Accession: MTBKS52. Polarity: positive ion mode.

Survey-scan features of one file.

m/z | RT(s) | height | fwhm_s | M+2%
566.881 | 1018 | 3.9e1 | 10 | -
718.693 | 1018 | 3.8e1 | 4 | -
714.672 | 1018 | 3.6e1 | 7 | -
904.737 | 1018 | 3.5e1 | 5 | -
498.503 | 1018 | 3.3e1 | 6 | -
653.670 | 1018 | 2.8e1 | 5 | -
559.497 | 1018 | 2.6e1 | 3 | -
531.462 | 1018 | 1.8e1 | 5 | -
514.530 | 1018 | 1.7e1 | 6 | -
553.543 | 1018 | 3.9e1 | 7 | -
537.519 | 1018 | 3.6e1 | 5 | -
555.556 | 1018 | 3.0e1 | 4 | -
469.922 | 1018 | 2.4e1 | 10 | -
544.495 | 1018 | 2.3e1 | 3 | -
490.434 | 1018 | 2.1e1 | 6 | -
243.941 | 1018 | 1.3e1 | 4 | -
664.663 | 1019 | 6.6e1 | 11 | -
573.497 | 1019 | 4.2e1 | 7 | -
487.368 | 1019 | 3.3e1 | 3 | -
612.637 | 1019 | 3.0e1 | 6 | -
511.490 | 1019 | 2.8e1 | 7 | -
639.648 | 1019 | 2.6e1 | 3 | -
633.595 | 1019 | 4.4e1 | 3 | -
572.512 | 1019 | 3.2e1 | 6 | -
952.587 | 1019 | 2.4e1 | 7 | -
611.601 | 1020 | 4.2e1 | 4 | -
480.456 | 1020 | 2.9e1 | 5 | -
399.301 | 1020 | 2.8e1 | 3 | -
655.591 | 1020 | 2.4e1 | 5 | -
103.954 | 1020 | 2.1e1 | 8 | -
303.307 | 1020 | 4.7e1 | 4 | -
697.650 | 1021 | 6.2e1 | 5 | -
685.444 | 1021 | 4.9e1 | 11 | -
146.980 | 1021 | 4.2e1 | 29 | -
651.658 | 1021 | 4.1e1 | 5 | -
1164.512 | 1021 | 3.8e1 | 4 | -
730.719 | 1021 | 2.5e1 | 4 | -
595.593 | 1021 | 5.6e1 | 4 | -
1896.128 | 1021 | 3.3e1 | 3 | -
585.488 | 1021 | 2.7e1 | 3 | -
226.180 | 1021 | 2.7e1 | 4 | -
193.156 | 1021 | 2.2e1 | 3 | -
102.089 | 1021 | 1.8e1 | 7 | -
561.494 | 1022 | 3.9e1 | 5 | -
1044.539 | 1022 | 3.4e1 | 9 | -
520.475 | 1022 | 2.9e1 | 3 | -
1299.494 | 1022 | 2.7e1 | 6 | -
534.487 | 1022 | 5.5e1 | 5 | -
601.535 | 1022 | 4.4e1 | 9 | -
969.612 | 1022 | 3.0e1 | 2 | -
575.413 | 1022 | 2.9e1 | 6 | -
709.650 | 1022 | 1.9e1 | 6 | -
1163.522 | 1023 | 6.8e1 | 10 | -
1066.550 | 1023 | 6.3e1 | 7 | -
1231.491 | 1023 | 4.0e1 | 8 | -
506.459 | 1023 | 3.8e1 | 20 | -
706.711 | 1023 | 3.6e1 | 3 | -
726.678 | 1023 | 2.6e1 | 7 | -
598.611 | 1023 | 4.7e1 | 4 | -
995.501 | 1023 | 4.4e1 | 4 | -
897.447 | 1023 | 3.0e1 | 7 | -
694.710 | 1023 | 2.7e1 | 4 | -
599.509 | 1023 | 2.5e1 | 5 | -
1134.527 | 1023 | 2.4e1 | 2 | -
533.488 | 1023 | 2.3e1 | 4 | -
672.628 | 1024 | 6.4e1 | 3 | -
921.429 | 1024 | 5.8e1 | 5 | -
642.594 | 1024 | 5.6e1 | 5 | -
508.477 | 1024 | 5.4e1 | 12 | -
928.532 | 1024 | 5.1e1 | 8 | -
916.455 | 1024 | 4.7e1 | 5 | -
496.483 | 1024 | 4.5e1 | 5 | -
684.638 | 1024 | 4.4e1 | 3 | -
523.501 | 1024 | 2.9e1 | 6 | -
1127.483 | 1024 | 2.1e1 | 5 | -
619.581 | 1024 | 6.8e1 | 11 | -
591.548 | 1024 | 6.2e1 | 9 | -
551.516 | 1024 | 5.0e1 | 4 | -
887.456 | 1024 | 4.1e1 | 5 | -
888.490 | 1024 | 4.0e1 | 7 | -
712.661 | 1024 | 3.7e1 | 10 | -
701.662 | 1024 | 3.2e1 | 8 | -
641.559 | 1024 | 3.2e1 | 5 | -
909.455 | 1024 | 2.8e1 | 5 | -
623.615 | 1025 | 6.4e1 | 4 | -
635.620 | 1025 | 6.2e1 | 6 | -
704.687 | 1025 | 5.8e1 | 5 | -
532.469 | 1025 | 4.8e1 | 4 | -
909.477 | 1025 | 3.6e1 | 4 | -
411.335 | 1025 | 2.9e1 | 5 | -
964.434 | 1025 | 2.9e1 | 6 | -
669.596 | 1025 | 2.8e1 | 8 | -
1030.541 | 1025 | 2.4e1 | 4 | -
746.721 | 1025 | 2.2e1 | 5 | -
490.422 | 1025 | 2.1e1 | 3 | -
560.516 | 1025 | 6.2e1 | 6 | -
611.614 | 1025 | 4.4e1 | 6 | -
530.458 | 1025 | 3.5e1 | 3 | -
708.727 | 1025 | 2.9e1 | 5 | -
478.437 | 1025 | 2.5e1 | 3 | -
